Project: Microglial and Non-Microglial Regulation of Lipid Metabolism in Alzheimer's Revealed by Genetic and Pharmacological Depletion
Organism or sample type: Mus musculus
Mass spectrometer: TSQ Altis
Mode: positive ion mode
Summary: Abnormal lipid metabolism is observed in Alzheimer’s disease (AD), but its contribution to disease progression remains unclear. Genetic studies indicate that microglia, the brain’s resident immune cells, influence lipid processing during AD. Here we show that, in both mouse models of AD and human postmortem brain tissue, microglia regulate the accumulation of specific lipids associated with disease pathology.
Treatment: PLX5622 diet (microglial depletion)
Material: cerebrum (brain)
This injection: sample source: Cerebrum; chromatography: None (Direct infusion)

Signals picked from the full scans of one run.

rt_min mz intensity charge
0.04 456.3 5.8e5 -
0.04 260.3 5.2e5 -
0.07 271.1 8.5e5 -
0.07 478.4 6.2e5 -
0.07 504.3 4.4e5 -
0.07 272.2 3.1e5 -
0.07 501.3 3.0e5 -
0.07 500.3 2.4e5 -
0.07 499.4 2.2e5 -
0.08 230.1 3.1e5 -
0.08 567.4 2.7e5 -
0.09 293.1 1.7e6 -
0.09 576.3 5.0e5 -
0.09 590.4 4.8e5 -
0.09 589.4 4.7e5 -
0.09 575.3 4.2e5 -
0.09 591.4 4.0e5 -
0.09 581.3 2.8e5 -
0.09 410.2 2.4e5 -
0.09 578.3 2.2e5 -
0.09 588.5 1.8e5 -
0.09 558.6 4.8e4 -
0.11 425.3 4.8e5 -
0.11 292.1 4.4e5 -
0.11 536.3 2.0e5 -
0.11 535.7 1.4e5 -
0.13 364.4 3.3e5 -
0.13 489.3 1.5e5 -
0.13 498.3 7.3e4 -
0.13 599.6 2.2e4 -
0.15 571.9 3.0e4 -
0.16 367.2 5.4e5 1
0.17 345.2 3.2e5 -
0.19 522.3 1.7e5 1
0.19 453.2 8.8e4 -
0.20 309.1 4.8e5 -
0.20 517.1 1.5e5 -
0.21 257.1 5.4e5 -
0.21 524.4 1.3e5 -
0.21 506.3 1.3e5 -
0.21 532.8 9.9e4 -
0.21 436.6 8.9e4 -
0.21 572.4 7.2e4 -
0.21 557.3 6.0e4 -
0.23 280.1 5.1e5 -
0.23 577.3 1.3e5 -
0.23 493.3 1.2e5 -
0.23 541.6 8.0e4 -
0.23 484.2 4.8e4 -
0.24 586.2 1.4e5 -
0.25 218.1 1.5e5 -
0.25 561.4 1.2e5 -
0.25 501.3 1.1e5 -
0.25 390.2 1.1e5 -
0.25 471.2 1.0e5 -
0.27 560.3 1.5e5 -
0.27 412.3 5.6e4 -
0.28 543.8 8.9e4 -
0.29 220.1 7.5e5 -
0.29 512.3 1.2e5 -
0.29 542.1 7.0e4 -
0.31 562.3 9.5e4 -
0.31 558.3 8.9e4 -
0.31 576.0 8.1e4 -
0.31 446.2 6.8e4 -
0.31 592.5 6.3e4 -
0.31 500.4 3.1e4 -
0.32 338.1 1.1e6 -
0.32 235.1 3.3e5 -
0.32 484.4 5.1e4 -
0.33 287.1 5.5e5 -
0.33 574.5 1.7e5 -
0.35 445.3 9.9e4 -
0.35 387.4 6.8e4 -
0.35 574.0 4.0e4 -
0.37 541.2 1.8e5 -
0.37 544.2 1.1e5 -
0.37 522.4 7.3e4 -
0.37 468.0 5.6e4 -
0.39 427.4 7.8e4 -
0.39 587.1 5.6e4 -
0.40 402.4 6.3e4 -
0.41 480.3 9.3e4 -
0.41 454.6 4.4e4 -
0.41 597.6 2.5e4 -
0.43 548.4 1.0e5 -
0.43 392.0 3.7e4 -
0.44 484.3 5.3e4 -
0.45 505.5 7.2e4 -
